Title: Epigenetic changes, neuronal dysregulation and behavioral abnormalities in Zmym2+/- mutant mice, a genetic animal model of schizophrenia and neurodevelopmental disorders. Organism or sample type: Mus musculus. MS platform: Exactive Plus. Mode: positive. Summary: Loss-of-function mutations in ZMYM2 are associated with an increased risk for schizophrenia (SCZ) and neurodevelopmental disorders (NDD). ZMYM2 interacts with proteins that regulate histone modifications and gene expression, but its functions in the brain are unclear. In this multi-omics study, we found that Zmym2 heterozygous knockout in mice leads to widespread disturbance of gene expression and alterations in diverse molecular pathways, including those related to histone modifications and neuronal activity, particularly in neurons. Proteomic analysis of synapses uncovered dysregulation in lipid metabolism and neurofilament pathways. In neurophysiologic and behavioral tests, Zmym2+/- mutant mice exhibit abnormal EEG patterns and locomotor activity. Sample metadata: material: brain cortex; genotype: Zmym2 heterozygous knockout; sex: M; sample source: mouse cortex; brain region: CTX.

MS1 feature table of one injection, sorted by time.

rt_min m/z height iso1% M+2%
10.04 538.539 8.7e4 - -
10.04 648.593 8.3e4 - -
10.05 860.695 6.3e5 - -
10.05 636.629 3.8e5 56 -
10.05 848.271 1.1e5 - -
10.06 840.646 1.9e5 43 -
10.06 839.717 1.7e5 31 -
10.06 669.441 1.7e5 - -
10.06 658.611 3.5e5 48 13
10.06 938.286 1.0e5 90 77
10.07 861.699 3.7e5 35 -
10.07 821.646 2.3e5 52 -
10.07 618.618 1.1e5 41 -
10.07 820.670 2.6e5 - -
10.07 688.622 1.3e5 - -
10.07 685.413 3.6e5 51 18
10.07 603.533 1.4e5 53 -
10.07 793.559 8.1e4 - -
10.07 670.445 7.3e4 - -
10.08 880.665 9.9e4 50 -
10.09 605.549 3.0e5 45 -
10.09 583.567 2.1e5 38 -
10.09 614.609 1.0e5 - -
10.09 842.708 6.8e5 51 13
10.09 806.604 3.1e5 53 -
10.09 608.570 1.8e5 - -
10.09 824.698 1.7e5 61 23
10.09 828.586 1.2e5 76 -
10.09 591.497 1.0e5 - -
10.10 587.546 1.1e5 - -
10.11 607.567 4.3e5 - -
10.11 837.644 1.4e5 48 -
10.12 663.533 2.1e5 44 -
10.12 746.606 7.2e4 48 -
10.13 642.604 7.3e5 47 11
10.13 656.619 3.2e5 41 -
10.14 880.679 1.1e5 56 -
10.15 852.665 1.9e5 49 22
10.15 649.566 1.3e5 - -
10.15 894.668 9.1e4 56 -
10.15 367.321 1.6e5 - -
10.16 922.660 9.0e4 57 -
10.16 687.554 8.2e4 45 -
10.17 624.593 2.8e5 55 -
10.17 496.510 2.3e5 38 -
10.17 501.465 1.8e5 - -
10.17 682.599 1.5e5 52 -
10.17 841.717 1.4e5 - -
10.17 554.463 1.2e5 - -
10.17 695.537 9.0e4 - -
10.17 510.525 7.3e4 - -
10.17 638.609 1.9e5 41 -
10.17 479.483 1.7e5 38 -
10.17 863.659 1.1e5 - -
10.17 688.624 1.0e5 52 -
10.18 679.564 4.4e5 39 -
10.18 339.290 3.3e5 24 -
10.18 674.608 2.4e5 44 -
10.18 934.649 1.4e5 62 -
10.18 645.523 1.3e5 49 -
10.18 569.434 1.3e5 - -
10.18 389.305 7.7e4 - -
10.18 802.633 2.5e5 62 21
10.18 951.640 2.4e5 53 -
10.18 868.605 2.0e5 54 -
10.18 791.638 1.1e5 - -
10.18 268.300 1.1e5 - -
10.18 502.468 7.5e4 - -
10.19 640.624 9.0e4 - -
10.19 631.564 3.8e5 45 11
10.19 772.622 1.2e5 - -
10.19 890.586 8.7e4 67 -
10.20 626.608 7.7e4 - -
10.20 609.582 1.6e5 49 -
10.20 810.639 1.2e5 58 -
10.21 786.681 1.1e5 54 -
10.21 773.625 7.6e4 - -
10.21 681.579 1.2e5 - -
10.22 826.713 2.7e5 68 -
10.22 689.548 1.2e5 49 -
10.22 598.578 8.6e4 61 -
10.22 866.706 8.2e4 54 -
10.23 673.575 7.3e5 43 10
10.23 668.619 4.3e5 46 -
10.23 584.562 2.8e5 38 -
10.23 589.516 1.6e5 47 -
10.23 828.647 1.2e5 53 -
10.23 852.687 1.2e5 45 -
10.23 977.654 1.0e5 - -
10.23 1072.309 9.5e4 95 96
10.23 822.682 8.5e4 - -
10.23 864.660 8.0e4 - -
10.23 892.678 3.4e5 55 33
10.23 872.639 2.5e5 - -
10.23 682.635 1.4e5 49 -
10.24 655.564 3.0e5 - -
10.24 632.634 2.9e5 51 -
10.24 873.643 1.4e5 - -
10.24 832.680 1.0e5 - -
10.24 686.440 7.6e4 - -
10.25 918.696 7.6e4 49 -
10.25 688.600 1.4e5 59 -
10.26 656.566 8.3e4 - -
10.27 856.724 3.3e5 - -
10.27 522.525 3.2e5 37 -
10.28 857.727 2.0e5 34 -
10.28 527.480 1.6e5 38 -
10.28 817.716 2.7e5 56 -
10.28 505.499 1.1e5 - -
10.28 838.714 1.0e5 - -
10.29 817.655 1.2e5 - -
10.29 605.512 2.0e5 47 -
10.29 411.383 7.2e4 - -
10.30 600.557 3.3e5 40 -
10.30 782.605 1.8e5 64 -
10.30 804.586 8.9e4 67 -
10.31 689.570 6.0e5 - -
10.31 699.632 1.3e5 - -
10.31 691.576 7.4e4 - -
10.32 690.573 2.6e5 - -
10.32 698.629 2.4e5 - -
10.32 705.544 1.8e5 47 -
10.32 694.635 1.5e5 49 -
10.33 804.684 2.6e5 49 16
10.33 699.591 2.3e5 51 -
10.33 850.712 7.5e4 56 -
10.33 916.675 7.5e4 54 -
10.35 626.573 7.8e4 - -
10.35 698.255 7.3e4 - -
10.36 561.361 1.2e5 50 -
10.36 652.661 1.1e5 52 -
10.36 828.686 8.1e4 53 -
10.37 449.154 5.0e5 - -
10.37 510.525 2.2e5 33 -
10.37 808.620 2.0e5 44 -
10.37 515.481 1.7e5 41 -
10.37 493.498 1.3e5 39 -
10.37 830.601 1.0e5 44 -
10.37 921.714 8.4e4 - -
10.37 818.710 1.3e5 50 -
10.38 830.698 1.6e5 66 -
10.38 823.664 3.2e5 53 17
10.38 548.539 1.9e5 41 -
10.38 920.712 1.3e5 - -
10.38 880.678 1.1e5 61 -
10.39 553.496 9.2e4 - -
10.40 862.712 3.4e5 55 16
10.41 838.714 2.5e5 58 -
10.41 843.670 1.7e5 - -
10.41 840.728 1.5e5 47 -
10.41 884.711 7.6e4 - -
10.42 744.593 1.6e5 59 -
10.42 749.550 1.0e5 - -
10.42 849.677 1.1e5 - -
10.42 758.608 9.1e4 55 -
10.43 945.811 2.2e5 71 24
10.44 923.828 7.4e4 - -
10.44 897.715 8.6e4 - -
10.44 860.640 7.6e4 58 -
10.45 503.481 1.2e5 44 -
10.45 868.678 8.4e4 - -
10.45 498.525 7.1e4 - -
10.46 812.654 2.5e5 53 -
10.46 619.528 1.4e5 - -
10.46 631.564 8.7e4 52 -
10.46 450.157 1.2e5 - -
10.48 536.541 2.1e5 - -
10.48 541.496 1.1e5 39 -
10.48 611.598 7.9e4 - -
10.48 614.573 2.1e5 49 -
10.48 1022.759 8.7e4 69 -
10.49 633.580 1.8e5 46 -
10.49 866.679 7.1e4 - -
10.51 865.675 1.4e5 - -
10.52 978.905 1.8e5 90 -
10.52 710.630 9.7e4 - -
10.52 922.291 7.9e4 88 81
10.52 1012.305 7.1e4 95 103
10.53 978.570 1.0e5 - -
10.53 670.635 8.8e4 43 -
10.54 675.591 1.2e5 52 -
10.54 673.554 9.4e4 56 -
10.55 657.580 5.2e5 41 -
10.55 367.321 1.7e5 26 -
10.55 659.595 2.6e5 54 -
10.55 652.624 1.8e5 53 -
10.55 369.336 1.5e5 24 -
10.55 666.640 8.9e4 50 -
10.56 830.662 2.0e5 64 28
10.56 383.330 7.5e4 - -
10.56 896.700 1.6e5 - -
10.56 637.613 1.2e5 59 -
10.56 962.680 1.1e5 59 -
10.56 668.655 7.3e4 57 -
10.58 979.670 2.2e5 45 -
10.58 876.724 7.1e4 - -
10.58 817.611 2.6e5 65 -
10.59 974.758 1.1e5 - -
10.59 833.584 7.2e4 - -
10.60 524.541 5.4e5 40 7
10.60 898.727 4.5e5 54 20
10.60 507.514 3.3e5 40 -
10.61 529.496 3.1e5 46 -
10.61 545.471 8.9e4 - -
10.63 617.549 2.1e5 44 -
10.64 612.593 2.9e5 49 -
10.64 683.596 1.1e5 - -
10.64 685.613 1.0e5 44 -
10.65 717.577 8.8e4 44 -
10.66 701.606 4.8e5 52 -
10.66 696.651 3.2e5 51 13
10.66 710.666 9.0e4 - -
10.66 824.657 7.7e4 - -
10.67 896.636 1.0e5 63 -
10.67 517.496 9.8e4 - -
10.68 533.530 3.2e5 39 -
10.68 874.654 4.7e5 51 17
10.68 788.653 1.4e5 56 -
10.68 733.576 1.2e5 - -
10.68 572.489 7.8e4 - -
10.69 555.512 5.8e5 35 -
10.69 717.602 3.9e5 49 14
10.69 564.572 3.2e5 - -
10.69 726.661 1.8e5 50 -
10.69 712.645 6.3e5 49 13
10.70 571.486 1.6e5 - -
10.71 628.588 2.1e5 - -
10.71 727.621 2.2e5 - -
10.71 633.543 1.3e5 42 -
10.71 922.728 9.1e4 63 -
10.71 723.669 7.7e4 - -
10.72 1024.773 8.5e4 - -
10.73 722.666 1.5e5 - -
10.73 629.591 1.0e5 - -
10.73 832.715 1.0e5 49 -
10.73 728.626 1.0e5 - -
10.73 1000.773 7.5e4 67 -
10.76 886.726 2.3e5 56 17
10.76 626.609 1.8e5 - -
10.77 631.563 1.2e5 - -
10.77 1074.789 2.7e5 69 29
10.79 576.572 1.7e5 - -
10.79 581.528 8.4e4 - -
10.80 627.612 8.5e4 - -
10.81 577.575 7.3e4 - -
10.81 538.556 3.1e5 38 -
10.81 543.511 2.3e5 34 -
10.81 738.660 1.8e5 43 -
10.81 521.529 1.4e5 37 -
10.82 743.617 1.5e5 48 -
10.84 976.773 7.9e4 65 -
10.85 1050.789 4.4e5 73 25
10.87 715.621 8.6e4 60 -
10.87 509.529 7.1e4 - -
10.88 531.512 2.0e5 - -
10.88 661.611 1.0e5 - -
10.89 564.572 2.9e5 - -
10.89 526.556 1.5e5 46 -
10.89 569.527 1.5e5 43 -
10.89 532.515 9.2e4 - -
10.89 647.559 1.2e5 46 -
10.89 842.708 1.1e5 62 -
10.90 847.663 1.1e5 50 -
10.91 642.604 1.8e5 - -
10.92 643.607 7.2e4 - -
10.93 685.611 1.0e5 - -
10.93 842.744 8.3e4 49 -
10.95 703.623 9.4e4 53 -
10.96 900.742 3.2e5 61 20
10.96 640.624 2.4e5 46 -
10.96 645.579 1.6e5 51 -
10.96 698.666 7.1e4 - -
10.96 1002.789 4.7e5 72 26
10.96 687.626 1.1e5 - -
10.98 764.676 1.3e5 52 -
10.98 769.632 9.4e4 - -
10.98 566.623 8.4e4 - -
10.99 1076.805 1.5e5 76 28
10.99 757.632 1.0e5 - -
10.99 688.589 7.3e4 - -
11.00 693.544 9.1e4 41 -
11.00 1026.788 1.3e5 67 -
11.01 752.676 1.3e5 55 -
11.02 573.502 1.1e5 51 -
11.03 557.527 3.8e5 39 -
11.04 535.545 2.7e5 39 -
11.05 552.572 5.8e5 40 9
11.05 745.606 8.4e4 51 -
11.05 857.726 7.1e4 - -
11.05 724.682 5.0e5 47 14
11.05 745.635 3.3e5 - -
11.05 742.683 8.4e4 - -
11.05 738.697 1.1e5 57 -
11.06 856.724 1.3e5 - -
11.06 861.679 9.3e4 59 -
11.06 761.606 8.9e4 - -
11.06 740.676 5.2e5 52 -
11.06 746.639 1.7e5 26 -
11.06 540.572 8.8e4 - -
11.06 545.527 8.5e4 - -
11.07 1052.804 2.5e5 75 28
11.07 1030.812 1.1e5 - -
11.08 1028.805 4.0e5 70 -
11.10 583.543 3.7e5 42 -
11.10 599.517 1.1e5 - -
11.10 656.619 2.5e5 44 -
11.10 592.603 2.2e5 - -
11.10 561.561 1.7e5 48 -
11.10 600.520 7.1e4 - -
11.11 243.942 1.1e5 - -
11.12 978.789 1.4e5 68 27
11.12 894.736 8.7e4 64 -
11.12 790.692 7.0e4 56 -
11.12 868.721 7.0e4 - -
11.12 853.682 1.7e5 76 -
11.13 661.575 1.3e5 - -
11.14 779.695 8.2e4 - -
11.15 778.692 1.5e5 - -
11.15 783.648 1.1e5 - -
11.18 766.692 4.6e5 51 -
11.18 787.622 1.0e5 - -
11.18 771.647 2.9e5 53 15
11.18 604.603 1.5e5 - -
11.20 654.640 2.8e5 42 -
11.20 659.595 1.6e5 - -
11.21 1079.824 1.4e5 - -
11.21 605.606 7.5e4 - -
11.21 896.749 6.7e5 64 23
11.21 754.692 3.4e5 54 -
11.21 358.368 2.6e5 - -
11.21 885.675 1.1e5 70 -
11.21 572.546 8.4e4 - -
11.22 567.591 1.5e5 - -
11.22 734.570 3.8e5 - -
11.22 759.648 2.1e5 45 -
11.22 775.622 8.0e4 52 -
11.22 359.372 7.1e4 - -
11.23 566.588 3.7e5 - -
11.23 1004.805 2.8e5 65 23
11.23 571.543 2.2e5 - -
11.23 870.739 1.9e5 57 20
11.23 272.295 1.7e5 - -
11.23 549.561 1.6e5 - -
11.23 875.695 1.3e5 - -
11.24 302.305 1.4e5 - -
11.25 876.698 7.9e4 46 -
11.26 1078.821 1.9e5 - -
11.28 670.634 1.1e5 53 -
11.29 592.603 2.5e5 - -
11.29 554.588 1.7e5 36 -
11.29 559.543 1.4e5 41 -
11.29 804.708 7.8e4 60 -
11.29 597.558 1.1e5 45 -
11.30 1030.820 3.7e5 69 29
11.30 331.340 1.2e5 - -
11.31 813.634 1.1e5 56 -
11.31 792.708 4.7e5 51 -
11.31 797.663 3.3e5 52 13
11.32 300.290 8.3e4 - -
11.33 786.666 1.8e5 37 -
11.33 370.295 1.0e5 - -
11.34 801.637 1.1e5 - -
11.34 780.708 4.7e5 55 -
11.34 1054.820 2.5e5 72 -
11.35 673.610 8.0e4 55 -
11.36 785.663 3.2e5 - -
11.36 668.655 1.8e5 45 -
11.36 414.321 1.4e5 - -
11.36 716.620 1.3e5 40 -
11.36 721.575 1.0e5 45 -
11.36 458.275 7.1e4 - -
11.37 790.641 9.2e4 - -
11.38 286.310 9.0e4 - -
11.39 773.663 5.3e5 53 17
11.39 789.638 2.0e5 - -
11.40 844.740 9.1e4 - -
11.41 457.271 2.2e5 - -
11.41 458.348 1.8e5 - -
11.41 1056.834 1.5e5 68 23
11.41 330.337 4.7e5 - -
11.42 581.606 1.8e5 - -
11.42 849.696 8.3e4 - -
11.42 585.558 2.3e5 49 -
11.43 580.603 3.9e5 - -
11.43 818.723 2.2e5 54 -
11.43 823.679 1.6e5 - -
11.43 563.576 1.5e5 45 -
11.43 601.533 7.6e4 50 -
11.45 824.683 8.8e4 - -
11.45 839.652 7.1e4 - -
11.46 442.301 3.0e5 - -
11.46 1006.820 2.9e5 65 23
11.46 903.726 1.2e5 - -
11.47 806.723 4.9e5 51 -
11.47 811.679 3.4e5 48 -
11.47 330.300 1.0e5 - -
11.47 568.603 9.9e4 46 -
11.47 573.558 8.8e4 - -
11.47 684.650 8.0e4 45 -
11.47 620.634 1.6e5 43 -
